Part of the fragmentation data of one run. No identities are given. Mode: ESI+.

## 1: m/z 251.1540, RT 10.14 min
	83.087	3
	95.080	3
	102.061	4
	109.098	3
	110.086	5
	110.975	8
	146.991	6
	150.097	5
	155.105	4
	165.071	4
	169.116	4
	171.102	8
	172.020	2
	174.075	7
	175.093	5
	178.115	3
	183.125	4
	205.122	16
	210.129	15
	214.117	10
	219.132	19
	220.107	4
	221.878	2
	223.941	4
	228.138	100
	229.138	4
	230.134	3
	230.751	3
	230.945	3
	231.092	3
	235.110	3
	239.140	4
	241.107	3
	245.906	3

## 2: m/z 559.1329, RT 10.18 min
	133.087	2
	164.151	3
	225.059	2
	227.021	1
	268.997	2
	274.872	1
	288.930	2
	301.065	1
	308.259	1
	320.874	1
	330.886	2
	331.236	2
	357.066	3
	360.298	1
	371.106	2
	373.103	3
	374.109	2
	376.203	1
	426.833	1
	443.491	1
	443.720	2
	447.059	1
	460.814	1
	461.414	1
	462.510	1
	484.771	1
	496.977	1
	498.975	1
	500.053	1
	506.362	1
	515.062	1
	546.262	2
	552.185	2
	556.280	3
	556.556	2
	559.132	100

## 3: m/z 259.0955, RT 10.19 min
	162.918	4
	171.079	4
	175.040	4
	175.115	4
	177.052	5
	188.083	3
	189.051	3
	198.917	8
	202.091	5
	203.072	4
	205.050	13
	208.144	4
	212.069	4
	213.055	17
	215.076	4
	215.121	8
	216.070	4
	216.145	4
	217.058	5
	221.188	4
	226.127	4
	227.065	10
	229.020	4
	229.048	19
	231.061	3
	231.904	3
	234.937	3
	238.876	5
	241.077	3
	243.038	4
	243.072	5
	243.100	8
	247.059	5
	248.933	3
	252.949	18
	259.093	100

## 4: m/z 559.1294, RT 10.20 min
	123.115	1
	166.083	1
	187.035	1
	200.122	2
	224.070	1
	226.042	1
	227.028	2
	233.068	2
	272.160	1
	284.035	1
	298.871	1
	301.057	3
	308.765	1
	351.811	1
	357.061	2
	359.057	1
	369.189	1
	373.090	4
	373.123	1
	374.096	2
	394.071	1
	429.330	1
	432.054	1
	441.157	1
	442.424	2
	458.836	1
	476.704	1
	489.241	1
	506.106	2
	521.708	2
	531.828	1
	544.571	1
	556.204	2
	556.352	2
	557.442	2
	559.130	100

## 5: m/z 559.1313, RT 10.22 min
	91.057	2
	139.108	2
	150.052	2
	199.059	2
	209.009	2
	213.054	2
	223.061	2
	225.070	2
	225.114	2
	229.086	2
	236.908	2
	236.943	2
	239.932	3
	248.031	2
	297.717	2
	356.083	2
	372.266	2
	373.101	4
	374.109	2
	377.257	2
	419.380	3
	423.087	2
	447.805	2
	456.819	2
	497.222	3
	498.192	2
	499.801	2
	500.332	2
	501.196	2
	510.711	2
	516.208	3
	517.698	3
	521.015	2
	533.442	2
	545.050	3
	559.130	100

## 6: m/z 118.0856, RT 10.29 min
	76.932	4
	94.944	6
	118.084	100

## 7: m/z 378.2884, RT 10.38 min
	81.069	4
	95.075	5
	130.986	6
	149.003	6
	155.014	4
	167.019	5
	199.052	7
	213.050	4
	217.133	10
	223.045	13
	224.052	7
	225.038	6
	226.149	8
	240.921	5
	243.093	3
	245.158	4
	259.091	6
	267.275	7
	285.221	4
	285.299	6
	287.115	3
	313.149	5
	339.193	6
	341.239	11
	341.305	8
	343.246	6
	347.218	4
	356.282	7
	359.251	14
	359.304	6
	359.840	4
	360.317	3
	365.205	5
	367.183	4
	368.296	8
	378.290	100

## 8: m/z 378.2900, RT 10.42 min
	81.072	17
	90.978	15
	121.031	14
	123.119	10
	148.889	8
	149.174	8
	159.978	10
	162.990	11
	223.047	8
	228.995	14
	245.076	8
	245.160	13
	248.057	7
	258.863	10
	261.831	6
	267.263	7
	273.143	11
	301.980	12
	305.052	7
	311.158	12
	312.170	18
	313.149	10
	316.000	8
	327.148	12
	331.022	11
	334.868	12
	341.236	17
	341.313	9
	342.295	8
	343.318	9
	354.923	8
	359.248	35
	359.316	14
	378.289	100

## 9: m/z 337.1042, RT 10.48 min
	107.968	9
	113.131	8
	159.082	11
	214.060	9
	229.081	16
	246.941	10
	248.892	11
	262.837	6
	266.298	12
	270.886	8
	273.979	16
	276.891	7
	278.859	12
	288.779	9
	288.866	9
	290.852	4
	296.131	7
	306.105	14
	308.875	10
	309.337	4
	313.867	10
	315.875	5
	320.910	7
	321.879	7
	327.072	10
	333.835	6
	337.107	100

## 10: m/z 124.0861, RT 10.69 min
	79.053	2
	115.965	2
	124.085	100

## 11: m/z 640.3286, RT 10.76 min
	81.046	8
	84.083	6
	90.974	7
	107.088	7
	117.090	5
	121.028	5
	122.059	5
	131.110	5
	150.063	13
	151.067	5
	161.131	11
	163.134	6
	166.049	100
	175.037	11
	184.887	6
	203.071	84
	209.130	7
	234.112	10
	235.114	5
	275.160	6
	310.185	5
	328.185	7
	337.887	5
	358.985	7
	392.854	5
	396.211	6
	396.254	35
	397.258	30
	468.287	6
	549.186	6
	561.879	5
	587.414	7
	623.780	5
	625.510	9
	625.593	7
	640.328	72

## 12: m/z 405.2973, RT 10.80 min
	232.090	7
	238.869	5
	263.243	4
	265.049	4
	288.911	5
	294.864	5
	316.320	9
	320.856	4
	324.372	6
	329.881	6
	342.136	5
	383.820	5
	405.297	100

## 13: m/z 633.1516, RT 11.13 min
	117.958	2
	127.845	3
	167.050	2
	225.073	2
	233.176	2
	250.163	6
	251.170	2
	252.154	2
	270.975	2
	287.005	2
	291.788	2
	292.064	2
	298.086	2
	300.068	6
	310.111	3
	322.086	3
	337.116	2
	338.108	5
	340.119	3
	343.016	2
	355.064	2
	356.998	2
	357.069	5
	371.101	3
	371.129	3
	372.110	3
	373.107	3
	374.189	2
	431.084	2
	447.139	2
	448.112	2
	490.315	2
	536.851	3
	587.246	5
	612.422	2
	633.152	100

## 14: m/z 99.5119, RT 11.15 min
	79.021	23
	88.023	36
	92.949	44
	97.010	100

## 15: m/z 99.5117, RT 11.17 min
	79.011	63
	88.020	67
	97.008	45
	98.004	100

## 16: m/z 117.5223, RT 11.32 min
	92.950	26
	94.944	100
	112.953	50

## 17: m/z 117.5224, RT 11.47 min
	76.931	85
	94.943	100

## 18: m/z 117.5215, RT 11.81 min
	94.942	100
	101.059	69

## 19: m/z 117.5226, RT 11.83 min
	75.949	91
	76.929	100
	90.945	59
	104.935	50

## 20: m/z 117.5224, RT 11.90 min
	76.932	86
	94.940	100

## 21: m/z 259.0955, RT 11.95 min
	90.974	4
	117.949	3
	123.941	4
	145.027	5
	155.047	4
	173.079	4
	187.041	4
	190.077	3
	200.047	2
	202.096	3
	205.049	6
	212.880	4
	213.094	3
	217.046	2
	217.129	3
	220.858	3
	227.065	6
	229.019	4
	229.046	23
	229.158	2
	230.058	3
	234.901	7
	235.892	7
	236.897	2
	240.201	2
	241.091	5
	242.089	3
	243.060	4
	244.066	7
	244.898	5
	248.906	4
	253.902	3
	257.008	2
	257.255	4
	259.093	100

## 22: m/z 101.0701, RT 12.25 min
	98.003	4
	101.070	100

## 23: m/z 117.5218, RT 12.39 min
	76.931	100
	94.928	37

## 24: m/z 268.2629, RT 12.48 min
	83.084	10
	155.974	9
	162.105	6
	205.984	7
	213.115	6
	224.246	14
	226.114	8
	238.908	8
	268.265	100

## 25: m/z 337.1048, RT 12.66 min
	80.945	5
	128.145	8
	163.054	5
	169.142	5
	198.862	5
	200.914	5
	219.172	7
	270.872	5
	280.849	7
	293.123	6
	318.034	6
	335.197	5
	335.241	5
	337.105	100

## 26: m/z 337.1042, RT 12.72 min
	109.100	13
	158.972	11
	162.906	5
	163.910	7
	190.895	6
	232.005	12
	270.860	14
	282.114	10
	317.210	11
	319.007	6
	337.104	100

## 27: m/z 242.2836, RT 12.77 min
	111.081	6
	115.965	12
	144.020	11
	155.061	13
	162.903	11
	182.890	8
	184.063	8
	184.897	8
	189.059	22
	200.031	9
	200.931	13
	202.054	9
	212.074	6
	213.055	9
	242.287	100

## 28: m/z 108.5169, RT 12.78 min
	83.061	96
	98.012	100

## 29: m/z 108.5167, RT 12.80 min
	87.005	73
	100.017	100

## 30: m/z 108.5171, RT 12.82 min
	98.411	26
	108.518	100

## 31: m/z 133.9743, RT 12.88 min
	76.934	18
	100.919	37
	101.016	52
	102.943	28
	110.020	40
	115.964	100
	116.971	20
	117.959	20
	119.018	29
	123.959	35
	133.973	86

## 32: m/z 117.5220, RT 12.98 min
	76.925	55
	77.933	57
	85.038	100

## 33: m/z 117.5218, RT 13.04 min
	76.935	100

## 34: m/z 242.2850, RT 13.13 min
	90.975	12
	123.073	13
	135.997	8
	162.907	10
	165.163	10
	174.918	9
	184.898	13
	189.055	21
	190.118	11
	198.990	12
	199.226	9
	200.043	11
	202.997	9
	211.046	7
	212.077	7
	215.066	6
	242.281	100

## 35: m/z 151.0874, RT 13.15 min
	111.091	15
	112.080	16
	133.072	59
	151.088	100

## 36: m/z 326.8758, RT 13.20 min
	90.879	12
	90.975	50
	116.970	9
	158.965	100
	190.904	21
	198.073	10
	210.886	9
	213.053	15
	215.035	12
	215.890	13
	227.091	15
	228.891	18
	229.042	10
	230.890	10
	238.877	13
	243.879	9
	245.069	10
	256.970	12
	260.097	12
	261.869	11
	261.902	44
	263.896	10
	264.888	10
	268.303	9
	279.900	12
	282.848	13
	283.820	9
	284.914	34
	285.109	11
	285.925	10
	286.967	14
	302.926	18
	305.967	10
	324.310	11
	325.126	12
	325.252	15

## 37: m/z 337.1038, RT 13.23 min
	111.109	6
	120.053	9
	134.998	7
	164.922	11
	167.935	15
	184.238	11
	252.822	7
	335.162	5
	337.102	100

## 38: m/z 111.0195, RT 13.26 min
	88.002	24
	89.000	11
	94.901	4
	97.009	100
	97.905	3
	98.009	24
	101.012	5
	104.946	4
	106.013	45
	107.016	5
	109.014	8

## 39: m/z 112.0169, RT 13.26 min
	75.989	3
	78.999	5
	88.004	28
	89.002	7
	97.009	100
	98.007	56
	99.007	5
	99.963	5
	100.012	17
	100.998	4
	104.953	4
	106.014	44
	107.012	9
	109.019	15
	110.014	9
	112.018	9

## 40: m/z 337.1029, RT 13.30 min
	90.972	6
	160.985	13
	226.949	7
	244.012	12
	268.856	11
	288.981	7
	298.948	12
	311.984	8
	335.123	11
	335.151	8
	335.257	13
	337.104	100

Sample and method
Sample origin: Citrus sinensis
MS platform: maXis 4G
Preparation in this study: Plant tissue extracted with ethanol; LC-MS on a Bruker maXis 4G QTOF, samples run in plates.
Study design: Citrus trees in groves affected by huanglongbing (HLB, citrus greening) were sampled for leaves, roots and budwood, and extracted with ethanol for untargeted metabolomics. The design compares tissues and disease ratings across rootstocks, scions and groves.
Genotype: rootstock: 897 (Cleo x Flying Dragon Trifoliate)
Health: Sick
Strain: Ruby Red
Material: Roots
Hlb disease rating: 4.5
Project: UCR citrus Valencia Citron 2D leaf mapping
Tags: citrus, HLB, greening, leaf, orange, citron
